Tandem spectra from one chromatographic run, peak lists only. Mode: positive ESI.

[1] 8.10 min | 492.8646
strong (>30%): 115.1114 173.1530 481.8691 482.3728 484.3519 484.8509 492.8630
medium (5-30%): 185.1351 231.1969 272.1986

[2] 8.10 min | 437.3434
strong (>30%): 437.3411
medium (5-30%): 133.1061 175.0822 175.1506 195.1198 206.1151 283.2603 391.3493 435.1994 435.3190

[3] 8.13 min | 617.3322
strong (>30%): 617.3272
medium (5-30%): 161.1191 191.1094 265.1032 265.9585 304.2192 347.1956 365.2850 497.3896 615.4190

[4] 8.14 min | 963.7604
strong (>30%): 157.1191 173.1529 225.0396 231.1964 236.1185 369.4276 483.3718 618.3262 800.6381 882.2546

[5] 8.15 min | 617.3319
strong (>30%): 617.3329
medium (5-30%): 105.0692 151.0362 173.1514 215.1038 317.2454 357.2100 427.3485 463.3456 497.3795

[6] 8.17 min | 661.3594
strong (>30%): 661.3555
medium (5-30%): 507.3998 541.4080 542.4140 659.4708
weak (<5%): 215.1738 239.0915 333.3009 337.1047 622.7144

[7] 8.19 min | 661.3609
strong (>30%): 661.3559
medium (5-30%): 239.0849 541.4045 542.4122 543.4269 650.9614 659.4719
weak (<5%): 133.0877 177.1154 651.4808

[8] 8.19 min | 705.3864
strong (>30%): 585.4312 705.3830
medium (5-30%): 173.1355 240.0912 365.1389 400.3595 466.3286 558.8619 586.4388 703.4800

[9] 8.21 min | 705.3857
strong (>30%): 705.3817
medium (5-30%): 239.0850 309.1301 585.4330 586.4367
weak (<5%): 309.2750 365.1376 587.4318 640.4808 703.4572

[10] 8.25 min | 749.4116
strong (>30%): 749.4094
medium (5-30%): 115.0767 227.2019 231.1984 327.7725 629.4563 630.4665 649.4755 746.9879 747.4543

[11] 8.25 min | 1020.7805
strong (>30%): 1020.7755
medium (5-30%): 173.1538 231.1968 296.1964 882.4966
weak (<5%): 115.1143 149.1363 176.1333 273.1756 939.6437

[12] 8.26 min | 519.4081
strong (>30%): 115.1112 173.1527 510.8937 511.3952 519.4057
medium (5-30%): 117.0899 269.7187 511.8972 513.3680 513.8734

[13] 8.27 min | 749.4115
strong (>30%): 629.4613 749.4070
medium (5-30%): 175.1353 227.2036 298.7433 630.4610 647.4693 649.4897 746.9910 747.4873

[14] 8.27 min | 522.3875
strong (>30%): 173.1546 510.8932 511.3926 511.8974 513.3719 513.8711 514.3700 519.4045 519.9061 522.3851

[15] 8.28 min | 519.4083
strong (>30%): 510.8920 511.3934 513.3694 519.4066
medium (5-30%): 115.1114 117.0923 173.1535 231.1959 511.8977 513.8673

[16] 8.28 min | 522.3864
strong (>30%): 173.1537 510.8916 511.3934 511.8968 513.3703 513.8731 519.4072 519.9091 522.3837
medium (5-30%): 520.4086

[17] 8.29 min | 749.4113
strong (>30%): 227.2010 629.4587 749.4071
medium (5-30%): 173.1528 239.0861 278.7209 630.4604 649.4788 738.9772 747.4794

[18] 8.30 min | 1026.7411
strong (>30%): 1026.7319
medium (5-30%): 1021.7845 1022.7777 1023.7886
weak (<5%): 173.1526 552.3950 1006.7877 1024.5634 1024.8049 1025.1940

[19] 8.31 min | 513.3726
strong (>30%): 115.1122 117.0904 173.1530 175.1294 231.1949 233.1757
medium (5-30%): 214.1548 289.2354 311.2188 511.3962

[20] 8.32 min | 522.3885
strong (>30%): 173.1538 231.1959 510.8913 511.3916 511.8933 513.3724 519.4037 519.9074 520.4108 522.3840

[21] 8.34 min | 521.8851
strong (>30%): 510.8929 511.3933 513.3735 519.4046 521.8842
medium (5-30%): 115.1123 173.1525 511.8948 513.8718 519.9076

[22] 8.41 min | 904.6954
strong (>30%): 904.6950
medium (5-30%): 133.0855 155.1789 173.1357 227.2060 337.1012 341.3525 854.6017 887.6635 902.6663

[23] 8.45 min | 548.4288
strong (>30%): 173.1535 539.9106 540.4172 548.4264
medium (5-30%): 117.0933 175.1338 231.1963 540.9067 542.3938 542.8958

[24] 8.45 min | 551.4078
strong (>30%): 173.1535 539.9141 540.4148 540.9152 542.3935 542.8909 548.4248 548.9265 549.4285 551.4061

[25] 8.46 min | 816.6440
strong (>30%): 429.2400 816.6381
medium (5-30%): 83.0867 179.1250 227.1991 414.2711 419.2590 430.2464 800.6072 814.6428

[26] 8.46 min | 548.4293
strong (>30%): 539.9124 540.4156 548.4266
medium (5-30%): 117.0907 173.1542 175.1318 231.1947 540.9167 542.3888 542.8931

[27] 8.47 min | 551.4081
strong (>30%): 173.1527 539.9124 540.4151 542.3915 548.4235 548.9275 549.4286 551.4064
medium (5-30%): 115.1131 542.8916

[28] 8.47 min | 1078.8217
strong (>30%): 1078.8151
medium (5-30%): 173.1529
weak (<5%): 117.0913 217.1849 231.1920 232.1958 347.2827 355.0937 565.2394 1061.7902

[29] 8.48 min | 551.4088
strong (>30%): 173.1545 539.9139 540.4157 542.3899 548.4261 548.9275 551.4067
medium (5-30%): 540.9169 542.8908 549.4296

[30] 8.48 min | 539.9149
strong (>30%): 115.1111 173.1535 231.1953 539.9125
medium (5-30%): 117.0906 243.1767 269.7173 289.2374 298.7375 327.7607

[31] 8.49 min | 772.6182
strong (>30%): 772.6126
medium (5-30%): 107.0882 195.1154 209.1503 269.7133 338.0996 385.3713 434.2658 755.5850 756.6003

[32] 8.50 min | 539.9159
strong (>30%): 117.0913 173.1541 269.7197 539.9126
medium (5-30%): 115.1122 214.1551 231.1963 233.1753 289.2366 298.7397

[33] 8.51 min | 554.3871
strong (>30%): 550.9031 551.4046 551.9063 552.4115 554.3852
medium (5-30%): 173.1534 243.1746 542.3940 542.8950 543.3946

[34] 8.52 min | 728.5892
strong (>30%): 711.5593 728.5870
medium (5-30%): 141.0592 145.1043 227.1313 337.1020 341.3435 454.2449 691.4775 712.5551

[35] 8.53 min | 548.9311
strong (>30%): 173.1542 269.7198 539.9125 540.4148 542.3909 548.9279
medium (5-30%): 115.1116 231.1954 540.9167 542.8901

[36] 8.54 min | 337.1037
strong (>30%): 337.1047
medium (5-30%): 137.1387 254.8709 281.7259 321.3087

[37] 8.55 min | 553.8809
strong (>30%): 542.3908 542.8902 550.9039 551.4066 551.9069 553.8814
medium (5-30%): 173.1548 175.1294 543.4006 550.4292

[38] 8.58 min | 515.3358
strong (>30%): 515.3356
medium (5-30%): 99.0464 111.1210 239.1651 283.2633 321.1706 369.8058 471.0767 472.7525 513.4136

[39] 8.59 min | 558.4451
strong (>30%): 558.4429
medium (5-30%): 107.0862 116.0771 141.1136 173.1526 285.2385 288.9500 473.3017 554.8840 556.4587

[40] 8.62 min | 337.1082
strong (>30%): 337.1068
medium (5-30%): 107.9686 171.1532 179.0825 231.0140 320.6968

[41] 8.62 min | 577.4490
strong (>30%): 568.9340 569.4407 577.4468
medium (5-30%): 231.1934 298.7391 327.7672 357.7815 569.9237 569.9612 571.9151

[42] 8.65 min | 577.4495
strong (>30%): 568.9337 569.4349 577.4474
medium (5-30%): 115.1119 117.0912 173.1533 233.1755 569.9405 571.4114 571.9144

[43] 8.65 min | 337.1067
strong (>30%): 337.1053
medium (5-30%): 101.0729 109.1057 132.0896 319.2884

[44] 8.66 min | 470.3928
strong (>30%): 470.3877
medium (5-30%): 147.9538 245.2324 250.2675 277.1431 289.8969 311.2574 375.3446 437.3710 441.7264

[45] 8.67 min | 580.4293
strong (>30%): 568.9335 569.4335 577.4480 577.9492 578.4504 580.4275
medium (5-30%): 115.1128 173.1546 569.9346 571.4136

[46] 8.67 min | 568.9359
strong (>30%): 115.1126 173.1530 231.1953 233.1774 568.9371
medium (5-30%): 174.1563 269.7168 289.2387 298.7394 356.7787

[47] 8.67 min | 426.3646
strong (>30%): 426.3629
medium (5-30%): 109.1036 123.1197 125.1344 150.1359 169.0838 192.9471 233.1128 269.1879 273.2545

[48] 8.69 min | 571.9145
strong (>30%): 173.1526 231.1962 243.1736 269.7188 281.2467 298.7400 568.9324 569.4343 569.9373 571.9091

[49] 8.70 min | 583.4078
strong (>30%): 579.9254 580.4271 580.9286 581.4291
medium (5-30%): 173.1549 214.1551 571.4109 571.9133 572.4124 583.4045

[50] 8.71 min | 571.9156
strong (>30%): 115.1110 173.1546 214.1551 231.1938 233.1767 568.9339 569.4368
medium (5-30%): 117.0920 232.2027 569.9365

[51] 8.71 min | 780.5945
strong (>30%): 255.2334 780.5913
medium (5-30%): 99.0820 116.0822 117.0911 173.1526 227.2009 233.1739 445.3170 777.5750

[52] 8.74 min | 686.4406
strong (>30%): 686.4390
medium (5-30%): 121.0625 133.0854 173.1507 365.3116 384.1401 384.1748 463.3625 665.4565 666.4531

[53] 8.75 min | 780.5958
strong (>30%): 173.1527 780.5928
medium (5-30%): 101.0948 115.1096 116.0810 117.0895 227.2032 231.1917 255.2337 365.1314

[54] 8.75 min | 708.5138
strong (>30%): 383.1394 439.2007 495.2682 663.4481 664.4587 708.5131
medium (5-30%): 327.0771 365.1368 384.1393 496.2657

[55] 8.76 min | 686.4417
strong (>30%): 686.4362
medium (5-30%): 101.0989 133.0946 173.1514 232.1698 384.1439 385.1439 445.3148 665.4492 666.4601

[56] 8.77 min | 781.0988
strong (>30%): 781.0957
medium (5-30%): 115.1121 116.0825 173.1535 175.1308 227.2048 233.1744 255.2327 365.1383 778.5547

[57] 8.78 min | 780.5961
strong (>30%): 780.5940
medium (5-30%): 115.1122 116.0838 173.1542 175.1309 227.2032 289.2373 291.2190 365.1339 778.5247

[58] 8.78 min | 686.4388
strong (>30%): 686.4404
medium (5-30%): 105.0762 113.0660 115.1110 423.3400 440.2081 483.4068 665.4674 666.4543 684.5419

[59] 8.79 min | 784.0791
strong (>30%): 780.5901 781.0952 781.5973 782.0966 784.0771
medium (5-30%): 173.1533 175.1360 231.1953 365.1344 781.5263

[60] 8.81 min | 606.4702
strong (>30%): 597.9536 606.4670
medium (5-30%): 117.0940 175.1408 227.2013 327.7621 411.3542 465.3707 598.4590 601.4322

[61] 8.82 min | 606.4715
strong (>30%): 597.9550 606.4673
medium (5-30%): 115.1132 173.1527 231.1910 283.2621 444.3462 598.4585 598.9612 600.4377

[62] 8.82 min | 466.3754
strong (>30%): 466.3728
medium (5-30%): 149.0611 193.1184 200.8671 269.2508 270.2535 360.8944 421.3459 422.3636 449.7985

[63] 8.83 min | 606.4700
strong (>30%): 597.9520 606.4682
medium (5-30%): 115.1111 117.0934 173.1544 598.4578 600.4323 600.9334
weak (<5%): 174.1560 231.1983

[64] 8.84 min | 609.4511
strong (>30%): 423.3617 597.9525 598.4556 606.4684 606.9700 607.4708 609.4490
medium (5-30%): 117.0900 173.1532 600.4263

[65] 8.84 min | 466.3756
strong (>30%): 269.2525 466.3699
medium (5-30%): 119.0866 136.0838 138.1160 142.0788 239.1772 269.8624 451.3669 463.3583

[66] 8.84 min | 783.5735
strong (>30%): 365.1353 780.5937 781.0966 781.5936 783.5732
medium (5-30%): 173.1556 175.1324 611.4146 772.0696 772.5677

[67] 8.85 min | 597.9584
strong (>30%): 141.1123 173.1529 175.1329 597.9535
medium (5-30%): 117.0919 233.1753 269.7183 270.2281 289.2350 595.4587

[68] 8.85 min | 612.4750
strong (>30%): 173.1549 214.1566 423.3613 424.3669
medium (5-30%): 115.1120 185.1364 231.1975 243.1771 608.9478 610.4528

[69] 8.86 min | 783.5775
strong (>30%): 780.5933 781.0949 781.5915 783.5757
medium (5-30%): 115.1114 173.1529 175.1326 233.1727 291.2184 365.1367

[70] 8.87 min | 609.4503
strong (>30%): 606.4684 606.9700 607.4720 609.4471
medium (5-30%): 115.1120 173.1548 231.1963 597.9553 598.4578 598.9573

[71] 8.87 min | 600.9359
strong (>30%): 115.1123 117.0918 173.1541 231.1958 233.1754 243.1775 597.9518 598.4554
medium (5-30%): 141.1137 598.9528

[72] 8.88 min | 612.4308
strong (>30%): 608.9456 609.4484 609.9487 612.4277
medium (5-30%): 173.1537 423.3615 600.4294 600.9332 601.4329 610.4500

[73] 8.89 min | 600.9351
strong (>30%): 115.1124 117.0913 173.1534 231.1952 233.1765 289.2328 597.9563 598.4547 598.9578 600.9328

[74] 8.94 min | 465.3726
strong (>30%): 465.3692
medium (5-30%): 133.0877 171.1359 227.1982 239.0882 421.3563
weak (<5%): 127.1508 173.1566 195.1239 445.3777

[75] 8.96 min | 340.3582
strong (>30%): 338.1131 340.3588
medium (5-30%): 105.0341 107.9665 163.0739 185.8852 201.1124 223.1350 284.2968 317.0543

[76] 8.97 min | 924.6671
strong (>30%): 922.0104
medium (5-30%): 321.9301 565.9656 677.9778 678.9717 789.9947 923.0124
weak (<5%): 250.9109 545.9563 563.9676

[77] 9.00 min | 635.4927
strong (>30%): 635.4895
medium (5-30%): 117.0937 167.1761 243.9637 283.2630 626.9755 627.4739 628.4792 633.5384 633.5931

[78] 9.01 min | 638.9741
strong (>30%): 626.9742 635.4854 635.9902 636.4918 636.9965 638.9673
medium (5-30%): 117.0893 231.1947 629.4524 635.6302

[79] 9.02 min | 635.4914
strong (>30%): 635.4880
medium (5-30%): 115.1124 173.1548 272.1963 283.2675 330.2372 626.9745 627.4767 633.4530 633.9822

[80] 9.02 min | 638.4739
strong (>30%): 635.4892 635.9913 636.4938 638.4703
medium (5-30%): 117.0908 173.1544 626.9778 627.4736 627.9846 629.9613

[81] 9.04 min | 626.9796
strong (>30%): 626.9770
medium (5-30%): 115.1123 173.1538 175.1325 231.1919 233.1743 298.7426 415.3234 624.8018 625.1423

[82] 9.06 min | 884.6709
strong (>30%): 227.2019 884.6654
medium (5-30%): 186.1263 225.1798 228.2055 255.2328 263.2032 366.1176 845.3156 881.6526

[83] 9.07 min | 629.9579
strong (>30%): 115.1123 173.1534 231.1958 269.7176 626.9747 627.4784 627.9764 629.9529
medium (5-30%): 175.1339 272.1970

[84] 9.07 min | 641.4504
strong (>30%): 637.9677 638.4701 638.9705
medium (5-30%): 173.1551 629.4541 629.9542 639.4725 641.4463
weak (<5%): 115.1127 630.4569

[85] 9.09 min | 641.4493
strong (>30%): 637.9670 638.4689 638.9705
medium (5-30%): 173.1541 629.9568 639.4735 641.4490
weak (<5%): 115.1119 117.0919

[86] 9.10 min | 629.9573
strong (>30%): 115.1120 117.0913 173.1538 214.1550 231.1954 298.7405 626.9768 627.4805 627.9787 629.9532

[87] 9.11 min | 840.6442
strong (>30%): 227.1999 840.6402
medium (5-30%): 228.2045 265.2490 832.5376 836.0809 836.6891 837.6871 838.6873 839.0852

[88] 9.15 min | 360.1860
strong (>30%): 163.0752
medium (5-30%): 105.0351 106.0354 107.9654 164.0777 165.0827 192.9472 259.1678 313.1581

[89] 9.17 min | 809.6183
strong (>30%): 173.1573 283.2606 809.6133
medium (5-30%): 115.1134 117.0920 231.1932 254.1544 300.2791 365.1369 649.9103

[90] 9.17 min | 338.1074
strong (>30%): 338.1095
medium (5-30%): 133.0855

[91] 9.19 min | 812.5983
strong (>30%): 809.6141 810.1160 810.6173 812.5976
medium (5-30%): 173.1532 231.1964 283.2650 365.1341 801.5950 809.5191

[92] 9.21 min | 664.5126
strong (>30%): 664.5092
medium (5-30%): 117.0946 231.1910 233.1775 656.0007 656.4954 658.9779 661.4626 662.4761 662.5847

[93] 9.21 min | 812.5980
strong (>30%): 809.6143 810.1145 810.6206 812.5925
medium (5-30%): 117.0926 173.1534 283.2622 309.2774 365.1313 801.0968

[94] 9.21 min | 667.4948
strong (>30%): 664.5096 665.0114 665.5159 667.4879
medium (5-30%): 115.0767 115.1129 117.0920 233.1755 655.9901 656.4984

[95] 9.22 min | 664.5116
strong (>30%): 664.5106
medium (5-30%): 115.1128 117.0920 173.1539 655.9974 656.4989
weak (<5%): 107.0861 175.1357 657.0004 658.4683

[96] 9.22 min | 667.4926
strong (>30%): 664.5115 665.0112 665.5145 667.4892
medium (5-30%): 117.0902 173.1532 231.1954 233.1759 655.9939 656.4969

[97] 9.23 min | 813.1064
strong (>30%): 809.6174 810.1192 810.6158 811.1139
medium (5-30%): 115.1116 173.1516 174.1538 233.1743 365.1351 810.5556

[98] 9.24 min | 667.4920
strong (>30%): 664.5110 665.0122 665.5140 667.4904
medium (5-30%): 115.1127 117.0906 173.1550 655.9965 656.4999 657.0005

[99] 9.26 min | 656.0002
strong (>30%): 115.1122 117.0939 173.1538 231.1963 233.1750 411.3605 655.9981
medium (5-30%): 269.7216 298.7381 327.7613

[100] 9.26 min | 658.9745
strong (>30%): 173.1534 231.1944 269.7191 655.9957 656.4921 657.0005
medium (5-30%): 117.0915 233.1736 301.2171 309.2784

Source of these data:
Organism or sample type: Homo sapiens
Instrument: maXis
Material: skin swab
Study: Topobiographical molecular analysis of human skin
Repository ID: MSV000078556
